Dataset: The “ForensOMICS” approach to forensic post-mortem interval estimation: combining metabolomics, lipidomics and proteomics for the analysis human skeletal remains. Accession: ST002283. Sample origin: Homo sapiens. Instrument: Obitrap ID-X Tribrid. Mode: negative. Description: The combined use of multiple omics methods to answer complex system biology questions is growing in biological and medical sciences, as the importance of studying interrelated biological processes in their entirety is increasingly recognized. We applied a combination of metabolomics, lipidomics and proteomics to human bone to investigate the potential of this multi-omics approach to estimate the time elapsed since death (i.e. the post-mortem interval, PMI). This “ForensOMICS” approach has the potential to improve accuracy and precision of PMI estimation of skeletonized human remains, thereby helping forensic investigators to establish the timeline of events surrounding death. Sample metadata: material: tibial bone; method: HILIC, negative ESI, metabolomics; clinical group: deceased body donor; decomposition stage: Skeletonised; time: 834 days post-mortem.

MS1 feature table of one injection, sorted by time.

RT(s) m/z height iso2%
354 757.417 7.5e4 20
354 767.529 5.2e4 -
354 633.411 4.9e4 -
354 711.427 2.8e4 -
354 401.924 2.7e4 -
355 490.378 3.8e4 -
355 672.514 2.7e4 -
355 1081.667 8.0e4 54
355 660.431 6.0e4 -
355 823.531 3.9e4 -
356 730.327 6.3e4 -
356 511.277 5.9e4 -
356 1091.692 4.2e4 -
356 735.553 3.3e4 -
356 723.540 2.5e4 -
357 491.248 3.3e4 -
357 510.348 3.0e4 -
358 674.473 3.6e4 -
358 650.805 2.7e4 -
359 919.580 1.3e5 29
359 779.587 1.1e5 -
359 822.594 6.8e4 -
359 873.592 6.3e4 -
359 769.558 5.9e4 42
359 893.563 3.5e4 -
359 721.500 3.1e4 -
360 374.905 6.0e4 -
360 1155.683 3.6e4 -
360 1165.712 3.2e4 -
360 488.891 2.6e4 -
362 795.536 3.2e4 -
362 616.522 3.2e4 -
362 1157.686 3.2e4 -
362 611.466 2.6e4 -
362 671.463 3.1e4 -
363 615.518 6.1e4 -
364 830.598 9.2e4 20
364 747.515 7.2e4 -
364 833.558 6.9e4 -
364 745.580 6.5e4 -
364 636.480 5.7e4 -
364 774.375 3.1e4 -
364 709.361 3.0e4 -
364 632.508 2.8e4 -
364 503.409 2.6e4 -
364 774.485 2.5e4 -
364 605.489 2.4e4 -
364 598.503 1.1e5 11
364 588.474 5.8e4 36
364 831.547 4.7e4 -
364 804.582 4.2e4 -
364 844.413 3.6e4 -
364 1139.696 3.3e4 -
364 538.483 3.0e4 -
364 1068.665 3.0e4 -
364 877.550 2.9e4 -
364 1131.669 2.7e4 -
364 697.480 2.6e4 -
364 885.595 2.5e4 -
364 690.389 2.5e4 -
365 615.493 5.0e4 -
366 694.487 2.8e4 -
366 776.812 2.5e4 -
366 718.853 4.3e4 -
366 1129.668 4.0e4 -
366 712.480 3.9e4 -
366 1117.693 2.7e4 -
367 511.277 3.9e4 -
367 732.328 2.7e4 -
367 1121.698 5.1e4 -
368 612.497 1.2e5 -
368 1096.687 5.5e4 -
368 1105.712 4.7e4 -
368 1019.217 3.1e4 68
369 941.201 1.2e5 99
369 1065.207 5.3e4 96
369 849.546 3.0e4 -
369 518.300 2.5e4 -
369 651.457 7.2e4 -
370 1095.683 1.0e5 -
370 624.437 8.8e4 33
370 702.454 2.8e4 -
371 596.488 3.1e4 -
371 817.603 3.3e4 -
372 575.429 7.2e4 -
372 779.559 3.0e4 -
372 780.564 2.8e4 -
372 586.458 2.5e4 -
373 540.461 3.2e4 -
373 708.825 2.8e4 -
373 530.432 2.8e4 -
374 830.557 3.6e4 -
375 923.588 4.8e4 -
375 632.450 4.5e4 -
375 638.454 4.1e4 -
375 1053.779 3.6e4 -
375 941.578 2.6e4 -
375 849.628 7.1e4 -
375 899.610 6.0e4 -
375 841.522 5.4e4 -
375 535.507 5.1e4 -
375 971.668 4.9e4 -
375 602.497 3.6e4 -
376 662.474 5.2e4 -
376 839.523 4.5e4 -
376 871.580 4.1e4 -
376 570.471 3.5e4 -
376 696.567 3.1e4 -
376 468.895 2.9e4 -
376 550.860 2.5e4 -
376 574.848 2.5e4 -
377 905.527 3.4e4 -
377 760.598 8.9e4 -
377 922.586 8.4e4 -
377 754.539 7.8e4 -
377 706.597 6.1e4 -
377 762.456 2.9e4 -
378 840.534 3.2e4 -
378 809.550 2.5e4 -
378 888.503 3.7e4 -
378 1153.713 3.1e4 -
378 847.618 2.5e4 -
379 820.516 8.1e4 -
379 917.585 8.1e4 -
379 818.596 7.5e4 -
379 733.580 5.9e4 -
379 850.632 5.4e4 -
379 762.527 4.7e4 -
379 900.614 4.6e4 -
379 809.616 2.8e4 -
379 780.822 2.5e4 -
380 742.500 5.5e4 -
380 1143.683 3.8e4 72
380 621.438 2.8e4 -
380 631.467 1.2e5 -
380 782.549 2.9e4 -
381 698.536 4.2e4 -
381 775.530 3.4e4 -
381 821.535 1.3e5 18
381 607.455 1.3e5 -
381 493.461 9.1e4 -
381 792.561 4.8e4 -
381 624.443 2.6e4 -
382 597.426 4.4e4 -
383 586.458 3.5e4 -
383 769.448 2.9e4 -
383 849.544 2.6e4 -
383 605.440 5.5e4 -
383 784.468 4.5e4 -
383 974.598 4.0e4 -
383 572.487 2.4e4 -
383 786.840 2.4e4 -
384 864.593 8.0e4 -
384 821.589 5.7e4 -
384 687.502 3.6e4 -
384 706.451 2.8e4 -
384 1171.740 2.5e4 -
384 596.487 6.7e4 -
384 583.213 2.8e4 -
385 1019.511 1.0e5 17
385 596.443 8.5e4 -
385 878.523 7.1e4 -
385 946.510 5.0e4 -
385 740.536 4.3e4 -
385 704.474 2.5e4 -
385 655.360 2.4e4 -
386 799.527 9.3e4 -
386 1051.734 8.3e4 -
386 873.508 6.5e4 -
386 1041.706 4.8e4 56
386 1119.728 3.6e4 -
386 1077.470 2.8e4 -
387 805.521 9.9e4 -
387 725.519 6.4e4 -
387 1087.498 5.6e4 -
387 1081.481 5.5e4 -
387 941.496 4.7e4 -
387 469.127 4.1e4 -
387 535.383 3.7e4 -
387 406.305 2.8e4 -
387 929.529 2.8e4 -
387 690.390 2.5e4 -
387 945.506 1.0e5 -
387 1013.494 8.0e4 -
387 1109.698 5.8e4 49
387 598.440 4.1e4 -
387 832.538 3.8e4 -
387 764.548 3.2e4 -
387 512.176 3.2e4 -
387 889.493 3.1e4 -
388 877.520 1.3e5 -
388 861.542 4.5e4 -
388 1155.485 4.5e4 -
388 875.508 3.2e4 -
388 874.511 2.8e4 -
388 688.542 5.9e4 -
388 1149.468 3.9e4 -
388 1009.482 2.9e4 -
388 900.524 2.8e4 -
389 908.627 8.8e4 -
389 579.416 6.8e4 -
389 1178.782 3.1e4 -
389 957.479 3.1e4 -
389 481.460 2.4e4 -
389 536.197 4.8e4 -
389 861.635 3.4e4 -
390 472.399 2.7e4 -
391 681.467 5.4e4 -
391 733.437 2.5e4 -
391 654.448 1.1e5 41
391 1067.795 7.9e4 -
391 853.539 4.7e4 -
391 813.025 4.3e4 -
391 495.282 4.2e4 -
391 917.533 3.8e4 -
391 597.446 3.6e4 -
391 826.292 3.6e4 -
391 761.529 2.7e4 -
391 616.513 2.5e4 -
391 955.593 2.4e4 -
392 786.576 9.7e4 -
392 913.626 9.5e4 -
392 931.601 8.9e4 -
392 985.684 5.8e4 26
392 855.537 5.6e4 -
392 885.595 4.9e4 -
392 919.541 4.3e4 -
392 837.545 4.1e4 -
392 857.644 3.8e4 -
392 832.612 9.0e4 20
392 927.642 3.3e4 -
393 760.555 3.7e4 -
394 841.565 5.6e4 -
395 451.377 2.9e4 -
395 776.812 2.8e4 -
395 577.445 9.5e4 -
395 874.713 5.9e4 -
395 743.525 2.5e4 -
396 623.452 8.1e4 -
396 737.555 5.6e4 -
396 661.468 2.9e4 -
398 662.472 3.3e4 -
398 852.594 3.7e4 -
399 835.607 9.4e4 -
399 775.949 4.1e4 -
399 779.587 2.6e4 -
399 959.610 4.6e4 -
399 702.542 3.6e4 -
401 824.464 4.0e4 -
401 612.388 2.7e4 -
401 553.329 2.6e4 -
401 756.476 7.3e4 -
401 521.455 4.2e4 -
402 561.450 3.1e4 -
402 733.438 3.0e4 -
403 739.534 7.1e4 -
403 714.505 4.0e4 -
403 762.942 2.4e4 -
403 561.344 2.7e4 -
403 802.557 2.5e4 -
404 679.561 4.3e4 -
404 695.501 1.2e5 18
404 489.285 2.5e4 -
405 598.513 8.5e4 -
405 571.494 7.4e4 27
405 666.459 2.9e4 -
405 633.481 2.8e4 -
405 622.464 1.2e5 -
405 708.612 8.9e4 -
405 586.458 6.8e4 -
405 593.488 6.2e4 -
405 725.602 2.9e4 -
405 613.477 2.9e4 -
406 596.487 9.2e4 -
406 761.531 6.1e4 -
406 698.583 4.7e4 35
406 683.311 2.4e4 -
407 495.476 3.3e4 -
407 570.508 5.9e4 -
407 812.678 4.8e4 -
407 787.546 4.4e4 -
407 1024.715 4.0e4 62
407 761.578 3.4e4 -
407 584.487 3.4e4 -
407 1034.745 3.1e4 -
407 921.597 3.0e4 -
407 510.459 2.6e4 -
408 730.491 7.1e4 -
408 828.573 6.1e4 -
408 819.424 5.2e4 -
408 600.518 3.4e4 -
408 734.532 3.1e4 -
408 817.566 1.2e5 -
408 633.504 1.1e5 -
408 684.501 6.5e4 -
408 885.553 5.4e4 -
408 509.455 4.0e4 -
408 783.574 3.9e4 -
408 812.547 3.4e4 -
408 655.525 2.6e4 -
409 605.440 3.3e4 -
409 574.463 3.1e4 -
409 823.567 2.4e4 -
409 793.603 7.1e4 -
409 580.454 3.2e4 -
410 818.569 6.3e4 -
410 603.460 3.8e4 -
411 553.437 7.6e4 35
411 774.375 3.1e4 -
411 998.699 2.9e4 -
411 1008.729 2.5e4 -
411 766.544 7.4e4 -
411 591.461 4.6e4 -
411 900.730 4.4e4 -
411 677.443 3.1e4 -
411 746.572 2.9e4 -
411 616.411 2.7e4 -
412 619.503 8.2e4 -
412 673.479 3.8e4 -
412 794.607 3.7e4 -
412 930.740 2.7e4 -
413 706.597 2.4e4 -
414 563.429 7.7e4 -
414 606.472 7.4e4 -
414 699.494 3.0e4 -
414 634.344 2.8e4 -
415 639.445 5.4e4 -
415 440.284 2.7e4 -
416 1042.238 1.3e5 76
416 798.571 6.5e4 -
416 724.808 2.8e4 -
417 1139.226 4.7e4 99
417 897.553 3.0e4 -
417 1015.220 1.1e5 -
417 640.449 3.1e4 -
417 1093.235 3.0e4 102
417 954.649 2.6e4 -
418 829.567 7.4e4 63
418 621.555 6.3e4 -
418 773.376 6.1e4 -
418 421.278 4.3e4 -
418 686.459 4.0e4 -
418 822.611 3.0e4 -
418 673.391 2.8e4 -
418 823.568 2.6e4 -
419 638.545 5.2e4 -
419 735.533 4.4e4 -
419 607.540 4.2e4 -
419 657.482 4.1e4 -
419 733.447 4.0e4 -
419 814.693 3.7e4 -
419 377.294 2.6e4 -
419 439.282 9.2e4 -
419 864.594 3.5e4 -
419 611.526 3.4e4 -
419 721.517 2.8e4 -
419 624.529 2.4e4 -
420 731.329 4.2e4 -
420 922.643 4.1e4 -
420 607.325 3.5e4 -
420 987.536 2.8e4 -
420 613.522 2.7e4 -
420 833.635 1.1e5 -
420 919.548 5.6e4 -
420 608.319 2.9e4 -
420 755.543 2.7e4 -
421 648.368 1.3e5 -
421 823.607 8.9e4 42
421 561.487 8.7e4 -
421 1038.731 5.3e4 -
421 1048.760 4.5e4 -
421 722.406 3.5e4 -
421 947.611 3.4e4 -
421 709.361 3.2e4 -
421 639.548 2.9e4 -
422 605.334 6.6e4 -
422 602.490 2.4e4 -
422 720.408 6.3e4 -
422 488.322 4.2e4 -
422 612.518 3.2e4 -
423 702.505 3.5e4 -
423 686.835 2.5e4 -
423 441.279 4.6e4 -
423 795.591 4.2e4 -
423 776.553 4.0e4 -
423 933.595 3.1e4 -
423 1013.717 2.8e4 -
423 748.429 2.7e4 -
424 610.503 1.2e5 -
424 624.457 8.4e4 -
424 600.474 7.9e4 -
424 517.298 6.6e4 -
424 746.464 5.9e4 -
424 634.494 5.2e4 -
424 797.590 4.7e4 -
424 775.547 4.5e4 -
424 596.479 4.3e4 -
424 627.493 3.5e4 -
424 671.498 3.2e4 -
424 1040.732 3.2e4 -
